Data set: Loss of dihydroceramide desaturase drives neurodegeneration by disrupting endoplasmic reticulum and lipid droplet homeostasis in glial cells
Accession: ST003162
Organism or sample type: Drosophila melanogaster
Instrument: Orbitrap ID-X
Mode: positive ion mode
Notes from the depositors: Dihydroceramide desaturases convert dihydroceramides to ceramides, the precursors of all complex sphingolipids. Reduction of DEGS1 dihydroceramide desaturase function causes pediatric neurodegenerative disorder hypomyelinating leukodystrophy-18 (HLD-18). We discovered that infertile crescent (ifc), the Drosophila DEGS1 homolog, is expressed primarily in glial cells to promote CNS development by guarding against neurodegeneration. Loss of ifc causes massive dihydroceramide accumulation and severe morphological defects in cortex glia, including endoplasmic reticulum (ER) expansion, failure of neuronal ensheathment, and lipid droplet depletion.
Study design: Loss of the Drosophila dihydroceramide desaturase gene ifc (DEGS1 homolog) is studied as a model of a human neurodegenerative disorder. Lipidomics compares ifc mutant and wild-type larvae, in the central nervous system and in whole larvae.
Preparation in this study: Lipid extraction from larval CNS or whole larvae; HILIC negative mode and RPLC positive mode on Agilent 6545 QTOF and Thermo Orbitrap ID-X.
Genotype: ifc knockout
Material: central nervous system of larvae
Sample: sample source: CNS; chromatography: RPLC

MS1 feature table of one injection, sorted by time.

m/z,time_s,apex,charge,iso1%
520.355,599,3.8e4,1,42
783.663,599,1.4e5,1,45
511.360,599,9.4e4,1,26
801.673,599,5.1e4,1,52
579.231,599,4.7e4,-,-
984.721,599,6.6e4,-,-
787.658,600,2.3e5,-,-
1336.646,600,5.0e4,-,-
780.191,600,4.8e4,1,62
759.650,600,1.7e5,-,-
962.738,600,9.4e4,-,-
274.274,600,8.3e4,-,-
1276.717,600,5.7e4,-,-
574.395,601,1.9e5,2,73
198.953,601,1.1e5,-,-
396.887,601,5.8e4,-,-
257.074,601,5.2e4,-,-
588.828,601,2.6e5,-,-
557.249,601,1.1e5,-,-
918.774,601,8.3e4,-,-
762.569,601,6.1e4,-,-
285.279,601,5.7e4,-,-
1314.664,601,5.6e4,-,-
407.294,601,5.3e4,-,-
408.308,601,4.0e4,-,-
528.899,602,3.0e5,-,-
742.810,602,2.3e5,-,-
557.443,602,2.2e5,2,73
741.640,602,2.2e5,-,-
764.606,602,2.0e5,-,-
763.566,602,2.0e5,1,54
902.808,602,1.7e5,-,-
397.271,602,1.5e5,1,22
402.339,602,1.2e5,-,-
1100.753,602,1.2e5,-,-
781.576,602,9.4e4,1,49
1078.772,602,9.4e4,-,-
427.290,602,9.3e4,-,-
1116.719,602,8.0e4,-,-
788.660,602,7.6e4,-,-
